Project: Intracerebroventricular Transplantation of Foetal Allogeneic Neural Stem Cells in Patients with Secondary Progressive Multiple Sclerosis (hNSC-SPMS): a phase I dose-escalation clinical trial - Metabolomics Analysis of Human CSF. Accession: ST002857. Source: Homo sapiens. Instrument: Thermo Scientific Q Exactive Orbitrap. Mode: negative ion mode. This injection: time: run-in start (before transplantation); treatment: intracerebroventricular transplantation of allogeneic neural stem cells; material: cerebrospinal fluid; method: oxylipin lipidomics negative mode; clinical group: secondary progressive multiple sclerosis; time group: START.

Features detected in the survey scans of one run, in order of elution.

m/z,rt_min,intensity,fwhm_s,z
317.055,5.11,2.2e4,3,-
316.058,5.11,2.2e4,4,-
268.943,5.11,2.0e4,2,-
315.058,5.12,1.3e5,3,-
647.110,5.12,1.1e5,3,1
725.323,5.12,9.4e4,3,1
701.428,5.12,7.8e4,3,1
701.165,5.12,3.5e4,2,1
576.998,5.12,3.2e4,2,-
713.053,5.12,3.2e4,3,1
611.134,5.12,3.0e4,2,-
739.339,5.12,2.3e4,2,-
659.027,5.13,1.3e5,4,1
623.126,5.13,7.2e4,4,1
689.092,5.13,3.2e4,3,1
525.042,5.13,2.6e4,8,-
680.415,5.13,4.6e4,4,-
437.079,5.13,2.0e4,7,-
369.141,5.14,8.1e4,3,-
415.147,5.14,4.1e4,2,-
353.216,5.14,2.5e4,9,-
583.257,5.14,1.4e5,3,1
333.138,5.14,8.2e4,3,1
605.238,5.15,2.2e4,2,-
505.302,5.16,2.0e4,3,-
613.076,5.17,5.7e4,4,1
553.037,5.17,2.8e4,4,1
573.091,5.18,5.4e4,3,-
357.014,5.19,2.4e5,3,1
643.087,5.19,6.6e4,3,1
431.124,5.19,3.2e4,5,1
477.370,5.19,3.0e4,2,-
575.089,5.19,2.6e4,3,-
523.062,5.20,2.9e5,2,1
597.081,5.20,2.0e5,3,1
321.211,5.20,1.2e5,3,1
271.228,5.20,7.4e4,4,1
559.039,5.20,6.6e4,2,1
433.011,5.20,4.1e4,3,1
633.058,5.20,3.9e4,3,1
569.068,5.20,3.6e4,3,1
500.090,5.20,2.0e4,8,-
451.023,5.20,2.0e4,2,-
531.318,5.22,5.8e4,3,1
723.108,5.22,3.2e4,3,1
733.137,5.23,1.1e5,2,1
387.061,5.23,2.8e5,3,1
694.431,5.23,2.7e5,4,1
762.418,5.24,3.0e4,4,1
684.402,5.24,2.6e4,4,-
573.091,5.25,1.1e5,2,1
576.089,5.25,2.2e4,2,-
301.023,5.26,1.4e5,4,-
475.364,5.26,3.4e4,2,-
515.052,5.26,3.3e4,2,-
519.103,5.27,1.1e5,2,-
286.065,5.28,2.7e5,3,-
287.062,5.28,2.4e5,3,-
598.130,5.28,1.8e5,3,-
242.039,5.28,1.7e5,1,-
117.054,5.28,1.5e5,42,-
103.039,5.28,1.6e5,6,-
435.082,5.29,2.2e5,8,-
150.988,5.29,1.9e5,3,-
221.048,5.29,1.6e5,3,-
133.068,5.29,1.5e5,3,-
627.166,5.29,2.8e5,3,-
301.041,5.29,2.6e5,3,-
611.152,5.29,1.2e5,3,-
623.151,5.29,1.2e5,4,-
131.070,5.29,7.1e4,5,-
173.081,5.29,6.9e4,4,-
136.047,5.30,3.4e5,2,-
639.182,5.30,2.2e5,3,-
167.019,5.30,1.3e5,3,-
587.135,5.30,9.3e4,3,-
100.932,5.30,3.0e5,7,-
223.676,5.30,2.0e5,1,-
582.603,5.30,1.0e5,1,-
626.168,5.31,3.3e5,3,-
391.019,5.31,2.9e5,2,-
449.312,5.31,2.1e5,2,-
164.818,5.31,2.0e5,2,-
239.670,5.31,1.8e5,2,-
554.110,5.31,1.7e5,2,-
165.261,5.31,1.7e5,3,-
643.141,5.31,1.7e5,2,1
433.066,5.31,1.3e5,2,-
507.030,5.31,1.3e5,3,-
511.234,5.31,1.2e5,5,-
130.040,5.31,9.9e4,2,-
117.927,5.31,8.7e4,2,-
109.039,5.31,7.7e4,11,-
553.110,5.31,2.3e5,3,-
531.046,5.31,1.3e5,2,-
495.049,5.31,1.3e5,3,-
377.004,5.31,1.1e5,2,-
159.975,5.31,9.4e4,16,-
616.103,5.31,7.5e4,2,-
491.090,5.31,6.3e4,2,-
